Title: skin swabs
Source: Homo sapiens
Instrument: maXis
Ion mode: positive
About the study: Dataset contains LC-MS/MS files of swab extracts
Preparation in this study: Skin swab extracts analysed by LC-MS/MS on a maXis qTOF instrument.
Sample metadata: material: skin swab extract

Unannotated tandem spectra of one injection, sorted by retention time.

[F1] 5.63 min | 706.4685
|| MZ || INTENSITY ||
|| 133.084 || 0.039 ||
|| 149.019 || 0.025 ||
|| 170.082 || 0.017 ||
|| 191.129 || 0.013 ||
|| 199.123 || 0.021 ||
|| 209.141 || 0.015 ||
|| 292.281 || 0.017 ||
|| 297.239 || 0.055 ||
|| 298.245 || 0.019 ||
|| 313.214 || 0.017 ||
|| 353.247 || 0.012 ||
|| 361.723 || 0.019 ||
|| 363.153 || 0.023 ||
|| 369.161 || 0.012 ||
|| 377.196 || 0.026 ||
|| 399.166 || 0.015 ||
|| 403.326 || 0.015 ||
|| 416.780 || 0.015 ||
|| 455.267 || 0.012 ||
|| 472.353 || 0.014 ||
|| 544.398 || 0.017 ||
|| 583.437 || 0.017 ||
|| 595.255 || 0.012 ||
|| 604.392 || 0.012 ||
|| 607.387 || 0.020 ||
|| 621.420 || 0.013 ||
|| 625.451 || 0.013 ||
|| 666.102 || 0.013 ||
|| 685.489 || 0.016 ||
|| 686.488 || 0.030 ||
|| 687.496 || 0.026 ||
|| 687.639 || 0.013 ||
|| 688.470 || 0.015 ||
|| 702.933 || 0.012 ||
|| 704.517 || 0.046 ||
|| 706.470 || 1.000 ||

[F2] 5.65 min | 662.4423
|| MZ || INTENSITY ||
|| 87.045 || 0.048 ||
|| 103.073 || 0.076 ||
|| 117.055 || 0.076 ||
|| 118.085 || 0.052 ||
|| 134.088 || 0.059 ||
|| 171.139 || 0.052 ||
|| 177.109 || 0.050 ||
|| 191.125 || 0.050 ||
|| 207.063 || 0.045 ||
|| 217.107 || 0.047 ||
|| 221.137 || 0.057 ||
|| 229.219 || 0.047 ||
|| 266.109 || 0.048 ||
|| 267.211 || 0.059 ||
|| 267.237 || 0.055 ||
|| 268.231 || 0.049 ||
|| 275.118 || 0.050 ||
|| 275.150 || 0.045 ||
|| 280.036 || 0.049 ||
|| 286.072 || 0.045 ||
|| 329.185 || 0.047 ||
|| 347.183 || 0.052 ||
|| 354.166 || 0.066 ||
|| 363.318 || 0.076 ||
|| 365.254 || 0.047 ||
|| 377.692 || 0.068 ||
|| 399.163 || 0.047 ||
|| 459.344 || 0.084 ||
|| 474.336 || 0.050 ||
|| 541.369 || 0.053 ||
|| 582.444 || 0.049 ||
|| 659.247 || 0.047 ||
|| 659.917 || 0.047 ||
|| 660.451 || 0.078 ||
|| 660.491 || 0.047 ||
|| 662.441 || 1.000 ||

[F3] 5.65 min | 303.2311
|| MZ || INTENSITY ||
|| 85.068 || 0.185 ||
|| 95.084 || 0.141 ||
|| 104.059 || 0.128 ||
|| 123.120 || 0.119 ||
|| 143.083 || 0.128 ||
|| 145.099 || 0.137 ||
|| 147.064 || 0.203 ||
|| 149.128 || 0.038 ||
|| 163.109 || 0.126 ||
|| 164.113 || 0.130 ||
|| 175.031 || 0.130 ||
|| 189.093 || 0.181 ||
|| 193.124 || 0.107 ||
|| 199.143 || 0.089 ||
|| 201.162 || 0.226 ||
|| 225.126 || 0.098 ||
|| 227.195 || 0.107 ||
|| 229.162 || 0.194 ||
|| 241.188 || 0.122 ||
|| 244.014 || 0.136 ||
|| 246.053 || 0.122 ||
|| 247.168 || 0.162 ||
|| 255.207 || 0.829 ||
|| 256.216 || 0.102 ||
|| 259.204 || 0.128 ||
|| 267.161 || 0.107 ||
|| 267.182 || 0.121 ||
|| 268.174 || 0.132 ||
|| 273.209 || 0.105 ||
|| 284.207 || 0.072 ||
|| 286.167 || 0.104 ||
|| 301.089 || 0.136 ||
|| 301.167 || 0.181 ||
|| 301.214 || 0.162 ||
|| 301.289 || 0.296 ||
|| 303.227 || 1.000 ||

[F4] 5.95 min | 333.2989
|| MZ || INTENSITY ||
|| 85.099 || 0.400 ||
|| 89.060 || 0.388 ||
|| 99.112 || 0.198 ||
|| 114.132 || 0.139 ||
|| 133.084 || 0.435 ||
|| 133.108 || 0.082 ||
|| 138.116 || 0.207 ||
|| 141.126 || 0.148 ||
|| 151.092 || 1.000 ||
|| 152.091 || 0.153 ||
|| 177.108 || 0.195 ||
|| 227.140 || 0.242 ||
|| 327.176 || 0.108 ||

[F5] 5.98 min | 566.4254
|| MZ || INTENSITY ||
|| 240.231 || 1.000 ||
|| 241.234 || 0.177 ||
|| 522.398 || 0.165 ||
|| 523.400 || 0.041 ||
|| 538.426 || 0.053 ||
|| 566.425 || 0.834 ||

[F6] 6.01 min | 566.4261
|| MZ || INTENSITY ||
|| 212.235 || 0.045 ||
|| 240.230 || 1.000 ||
|| 241.234 || 0.147 ||
|| 487.362 || 0.093 ||
|| 488.364 || 0.040 ||
|| 522.400 || 0.151 ||
|| 566.425 || 0.690 ||

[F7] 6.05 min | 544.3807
|| MZ || INTENSITY ||
|| 89.055 || 0.063 ||
|| 113.130 || 0.049 ||
|| 133.086 || 0.069 ||
|| 177.113 || 0.099 ||
|| 195.055 || 0.041 ||
|| 221.133 || 0.045 ||
|| 272.259 || 0.159 ||
|| 273.266 || 0.057 ||
|| 283.178 || 0.225 ||
|| 284.179 || 0.119 ||
|| 376.198 || 0.043 ||
|| 401.307 || 0.041 ||
|| 422.390 || 0.091 ||
|| 465.377 || 1.000 ||
|| 466.379 || 0.454 ||
|| 467.397 || 0.155 ||
|| 501.243 || 0.076 ||
|| 544.376 || 0.606 ||

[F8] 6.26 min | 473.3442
|| MZ || INTENSITY ||
|| 81.029 || 0.024 ||
|| 121.097 || 0.020 ||
|| 127.115 || 0.015 ||
|| 133.084 || 0.061 ||
|| 165.093 || 0.015 ||
|| 177.113 || 0.051 ||
|| 191.178 || 0.024 ||
|| 196.206 || 0.036 ||
|| 212.140 || 0.020 ||
|| 215.177 || 0.017 ||
|| 217.165 || 0.028 ||
|| 227.201 || 0.107 ||
|| 228.206 || 0.016 ||
|| 275.089 || 0.016 ||
|| 277.171 || 0.017 ||
|| 291.234 || 0.020 ||
|| 329.240 || 0.018 ||
|| 363.185 || 0.015 ||
|| 373.221 || 0.046 ||
|| 377.324 || 0.100 ||
|| 377.382 || 0.022 ||
|| 379.043 || 0.015 ||
|| 379.328 || 0.020 ||
|| 392.342 || 0.032 ||
|| 393.320 || 0.016 ||
|| 394.353 || 0.023 ||
|| 395.361 || 0.024 ||
|| 409.241 || 0.032 ||
|| 411.291 || 0.023 ||
|| 453.344 || 0.016 ||
|| 455.347 || 0.021 ||
|| 456.356 || 0.027 ||
|| 464.300 || 0.018 ||
|| 471.263 || 0.023 ||
|| 471.313 || 0.030 ||
|| 473.344 || 1.000 ||

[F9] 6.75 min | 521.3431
|| MZ || INTENSITY ||
|| 103.074 || 0.029 ||
|| 124.129 || 0.018 ||
|| 133.086 || 0.062 ||
|| 147.099 || 0.034 ||
|| 149.025 || 0.016 ||
|| 172.182 || 0.019 ||
|| 177.113 || 0.028 ||
|| 191.110 || 0.022 ||
|| 219.156 || 0.020 ||
|| 224.082 || 0.017 ||
|| 270.930 || 0.016 ||
|| 271.334 || 0.017 ||
|| 298.348 || 0.022 ||
|| 317.208 || 0.024 ||
|| 327.059 || 0.017 ||
|| 338.225 || 0.015 ||
|| 383.319 || 0.016 ||
|| 385.169 || 0.016 ||
|| 421.214 || 0.016 ||
|| 425.270 || 0.021 ||
|| 443.336 || 0.083 ||
|| 447.921 || 0.019 ||
|| 479.196 || 0.030 ||
|| 479.230 || 0.024 ||
|| 481.362 || 0.035 ||
|| 482.367 || 0.026 ||
|| 484.171 || 0.017 ||
|| 484.785 || 0.024 ||
|| 494.307 || 0.018 ||
|| 505.318 || 0.018 ||
|| 514.566 || 0.023 ||
|| 518.335 || 0.017 ||
|| 518.373 || 0.051 ||
|| 519.342 || 0.092 ||
|| 519.834 || 0.050 ||
|| 521.343 || 1.000 ||

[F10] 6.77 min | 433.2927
|| MZ || INTENSITY ||
|| 89.057 || 0.192 ||
|| 103.076 || 0.031 ||
|| 117.087 || 0.037 ||
|| 124.078 || 0.057 ||
|| 133.083 || 0.044 ||
|| 134.044 || 0.030 ||
|| 150.043 || 0.036 ||
|| 165.097 || 0.045 ||
|| 173.069 || 0.042 ||
|| 177.117 || 0.082 ||
|| 177.153 || 0.039 ||
|| 178.115 || 0.035 ||
|| 199.130 || 0.059 ||
|| 199.146 || 0.039 ||
|| 231.125 || 0.039 ||
|| 240.238 || 0.043 ||
|| 243.152 || 0.036 ||
|| 264.944 || 0.048 ||
|| 271.134 || 0.029 ||
|| 311.294 || 0.070 ||
|| 327.152 || 0.028 ||
|| 340.211 || 0.063 ||
|| 355.275 || 0.029 ||
|| 381.237 || 0.045 ||
|| 385.198 || 0.040 ||
|| 385.250 || 0.028 ||
|| 391.195 || 0.029 ||
|| 397.279 || 0.028 ||
|| 397.302 || 0.033 ||
|| 413.273 || 0.030 ||
|| 430.277 || 0.045 ||
|| 431.276 || 0.207 ||
|| 431.317 || 0.076 ||
|| 431.401 || 0.031 ||
|| 431.779 || 0.122 ||
|| 433.292 || 1.000 ||

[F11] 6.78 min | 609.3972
|| MZ || INTENSITY ||
|| 89.058 || 0.026 ||
|| 133.085 || 0.027 ||
|| 226.085 || 0.024 ||
|| 227.196 || 0.022 ||
|| 235.154 || 0.022 ||
|| 287.259 || 0.039 ||
|| 509.258 || 0.025 ||
|| 509.408 || 0.032 ||
|| 526.432 || 0.054 ||
|| 531.386 || 0.548 ||
|| 532.384 || 0.103 ||
|| 606.392 || 0.044 ||
|| 606.900 || 0.043 ||
|| 607.386 || 0.024 ||
|| 607.421 || 0.044 ||
|| 609.394 || 1.000 ||

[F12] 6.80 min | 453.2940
|| MZ || INTENSITY ||
|| 125.027 || 0.116 ||
|| 131.072 || 0.139 ||
|| 133.082 || 0.127 ||
|| 135.116 || 0.109 ||
|| 141.166 || 0.122 ||
|| 151.077 || 0.139 ||
|| 159.105 || 0.115 ||
|| 186.944 || 0.109 ||
|| 190.018 || 0.093 ||
|| 193.191 || 0.140 ||
|| 205.192 || 0.122 ||
|| 209.160 || 0.100 ||
|| 212.063 || 0.103 ||
|| 221.135 || 0.158 ||
|| 265.162 || 0.107 ||
|| 269.208 || 0.130 ||
|| 271.240 || 0.091 ||
|| 283.170 || 0.127 ||
|| 294.213 || 0.130 ||
|| 305.248 || 0.140 ||
|| 307.691 || 0.120 ||
|| 311.188 || 0.100 ||
|| 343.080 || 0.122 ||
|| 347.694 || 0.092 ||
|| 351.207 || 0.382 ||
|| 351.700 || 0.253 ||
|| 383.193 || 0.110 ||
|| 396.295 || 0.093 ||
|| 400.228 || 0.092 ||
|| 411.187 || 0.110 ||
|| 450.260 || 0.133 ||
|| 451.282 || 0.315 ||
|| 453.294 || 1.000 ||
